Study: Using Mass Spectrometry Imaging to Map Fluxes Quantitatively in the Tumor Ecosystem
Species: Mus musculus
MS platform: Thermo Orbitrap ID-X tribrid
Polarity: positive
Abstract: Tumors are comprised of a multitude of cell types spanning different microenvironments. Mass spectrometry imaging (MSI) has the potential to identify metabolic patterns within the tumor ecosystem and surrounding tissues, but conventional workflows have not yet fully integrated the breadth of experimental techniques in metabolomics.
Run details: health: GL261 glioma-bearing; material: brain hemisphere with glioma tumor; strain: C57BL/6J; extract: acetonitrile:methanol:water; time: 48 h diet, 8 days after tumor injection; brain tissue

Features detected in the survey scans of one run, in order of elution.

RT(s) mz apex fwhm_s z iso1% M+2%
464 142.026 7.6e3 19 - - -
464 395.077 5.3e3 10 - - -
464 540.029 4.4e3 13 - - -
464 469.041 4.1e3 10 - - -
464 198.124 3.9e3 57 - - -
466 364.058 5.5e4 10 - - -
466 258.110 4.7e4 8 - - -
466 391.064 3.6e4 13 1 38 -
466 152.093 3.2e4 17 - - -
466 133.060 3.1e4 15 - - -
466 134.063 3.0e4 12 - - -
466 150.087 2.9e4 15 - - -
466 108.084 2.5e4 15 - - -
466 81.044 2.4e4 23 - - -
466 90.054 1.7e4 17 - - -
466 107.081 1.6e4 27 - - -
466 93.040 1.5e4 21 - - -
466 106.077 1.5e4 21 - - -
466 104.069 1.3e4 52 - - -
466 134.083 1.0e4 17 - - -
466 145.134 9.6e3 13 - - -
466 152.055 9.3e3 15 - - -
466 394.074 7.8e3 12 - - -
466 106.052 6.4e3 21 - - -
466 124.087 5.8e3 8 - - -
466 386.039 5.1e3 10 - - -
466 153.041 4.7e3 10 - - -
466 97.991 3.9e3 42 - - -
466 105.055 2.9e3 12 - - -
468 173.477 1.9e4 63 - - -
468 106.086 1.6e4 12 - - -
468 432.112 1.4e4 13 1 44 -
468 408.029 1.1e4 12 - - -
468 389.058 9.3e3 12 - - -
468 431.109 8.0e3 12 - - -
468 447.060 7.7e3 13 - - -
468 86.060 5.3e3 10 - - -
468 74.060 5.0e3 87 - - -
468 240.142 4.8e3 48 - - -
468 449.065 3.2e3 8 - - -
468 149.023 3.1e3 28 - - -
470 91.029 7.9e4 50 - - -
470 110.070 3.3e4 30 - - -
470 158.154 1.9e4 33 - - -
470 138.091 1.8e4 13 - - -
470 116.071 7.6e3 15 - - -
470 103.075 7.4e3 15 - - -
470 346.126 6.9e3 17 - - -
470 464.025 6.3e3 12 - - -
470 413.046 5.7e3 10 - - -
470 430.105 5.6e3 12 - - -
470 203.139 5.4e3 36 - - -
470 232.140 5.3e3 21 - - -
470 427.095 5.1e3 12 - - -
470 543.991 3.8e3 12 - - -
472 115.087 6.2e3 31 - - -
472 194.988 6.2e3 8 - - -
474 261.037 5.5e4 13 1 8 -
474 83.060 3.9e4 53 - - -
474 283.019 3.5e4 10 - - -
474 93.045 3.1e4 38 - - -
474 243.074 2.4e4 15 - - -
474 106.086 1.5e4 10 - - -
474 170.092 1.3e4 23 - - -
474 278.125 1.1e4 17 - - -
474 710.507 9.8e3 12 - - -
474 289.039 9.5e3 10 - - -
474 114.091 9.5e3 12 - - -
474 111.055 8.1e3 8 - - -
474 88.076 8.0e3 23 - - -
474 124.087 7.8e3 23 - - -
474 142.948 7.8e3 23 - - -
474 339.014 6.3e3 17 - - -
474 145.097 3.9e3 13 - - -
474 242.907 3.6e3 15 - - -
474 112.087 3.4e3 10 - - -
476 286.133 8.5e4 12 - - -
476 283.123 8.4e4 12 - - -
476 282.120 7.6e4 12 - - -
476 287.137 5.6e4 12 - - -
476 281.116 4.8e4 12 - - -
476 280.113 3.2e4 12 - - -
476 98.984 1.9e4 12 - - -
476 153.077 1.8e4 15 - - -
476 279.110 1.5e4 10 - - -
476 621.445 1.3e4 19 - - -
476 103.131 1.2e4 15 - - -
476 277.103 1.0e4 10 - - -
476 265.056 9.4e3 13 - - -
476 305.001 8.5e3 12 - - -
476 128.953 8.3e3 15 - - -
476 278.106 6.0e3 10 - - -
476 306.108 5.4e3 8 - - -
476 303.032 4.9e3 8 - - -
476 113.107 3.8e3 29 - - -
476 124.059 3.8e3 55 - - -
476 116.002 3.4e3 33 - - -
478 130.159 1.7e4 31 - - -
478 263.087 1.1e4 10 - - -
478 710.364 1.0e4 27 - - -
478 100.076 9.3e3 25 - - -
478 164.930 6.6e3 13 - - -
478 123.080 6.4e3 12 - - -
478 107.060 5.7e3 21 - - -
478 86.096 5.2e3 11 - - -
480 513.020 6.0e4 12 1 41 -
480 515.026 2.4e4 10 - - -
480 709.935 2.4e4 17 - - -
480 710.222 2.3e4 8 - - -
480 710.078 2.2e4 23 - - -
480 529.985 2.1e4 12 - - -
480 828.257 2.0e4 19 - - -
480 512.016 1.5e4 12 - - -
480 516.030 1.4e4 10 - - -
480 535.002 1.4e4 8 - - -
480 529.972 1.3e4 12 - - -
480 123.964 1.2e4 12 - - -
480 220.925 1.1e4 23 - - -
480 511.013 1.0e4 12 - - -
480 709.648 9.8e3 12 - - -
480 111.075 8.9e3 8 - - -
480 534.989 8.4e3 10 - - -
480 188.070 7.4e3 52 - - -
480 551.967 7.2e3 8 - - -
480 244.649 7.1e3 10 - - -
480 128.071 6.7e3 42 - - -
480 589.010 5.9e3 8 - - -
480 827.756 4.8e3 21 - - -
480 621.820 4.8e3 23 - - -
480 115.123 4.0e3 37 - - -
480 239.135 2.8e3 29 - - -
482 212.092 5.7e4 11 - - -
482 242.642 5.6e4 11 2 31 -
482 79.041 2.5e4 10 - - -
482 81.044 2.4e4 8 - - -
482 828.089 1.6e4 10 - - -
482 709.792 1.3e4 29 - - -
482 621.570 9.7e3 21 - - -
482 749.099 9.1e3 12 - - -
482 621.069 7.2e3 10 - - -
482 250.051 6.1e3 31 - - -
482 306.094 5.4e3 10 - - -
482 484.276 3.5e3 11 - - -
482 428.036 3.2e3 8 - - -
483 152.073 2.8e4 11 - - -
483 268.104 2.2e4 63 - - -
483 213.073 2.2e4 42 - - -
483 259.042 2.1e4 10 - - -
483 621.319 1.6e4 15 - - -
483 128.954 1.5e4 10 - - -
483 205.118 1.4e4 10 - - -
483 249.072 1.2e4 11 - - -
483 87.044 9.0e3 15 - - -
483 244.147 8.8e3 6 - - -
483 103.075 7.3e3 8 - - -
483 152.057 5.7e3 17 - - -
483 154.086 4.0e3 46 - - -
485 234.077 2.7e4 33 - - -
485 238.038 2.7e4 8 - - -
485 103.131 1.3e4 11 - - -
485 827.922 9.9e3 15 2 92 -
485 132.102 9.2e3 11 - - -
485 86.060 7.9e3 34 - - -
485 275.037 7.3e3 8 - - -
485 99.055 6.4e3 69 - - -
485 100.076 6.1e3 15 - - -
485 194.117 4.7e3 74 - - -
485 84.081 4.6e3 32 - - -
485 539.122 4.5e3 8 - - -
485 108.068 3.6e3 25 - - -
487 336.110 8.5e4 10 - - -
487 332.097 8.0e4 10 - - -
487 337.113 7.5e4 8 - - -
487 335.107 6.9e4 10 - - -
487 338.117 6.8e4 10 - - -
487 151.075 4.9e4 8 - - -
487 331.093 4.9e4 10 - - -
487 334.103 4.6e4 8 - - -
487 309.111 4.2e4 10 - - -
487 312.121 3.5e4 10 - - -
487 330.090 3.3e4 10 - - -
487 333.100 3.3e4 10 - - -
487 641.205 2.6e4 8 - - -
487 645.218 2.1e4 8 - - -
487 343.054 2.1e4 10 - - -
487 88.058 2.0e4 8 - - -
487 130.050 2.0e4 11 - - -
487 646.221 1.9e4 8 - - -
487 138.091 1.8e4 19 - - -
487 348.071 1.7e4 10 - - -
487 636.188 1.6e4 8 - - -
487 352.084 1.6e4 8 - - -
487 638.194 1.5e4 8 - - -
487 354.091 1.3e4 10 - - -
487 87.054 1.2e4 11 - - -
487 211.992 1.2e4 8 - - -
487 351.081 1.1e4 8 - - -
487 289.053 1.0e4 8 - - -
487 347.067 7.6e3 8 - - -
487 115.087 7.6e3 19 - - -
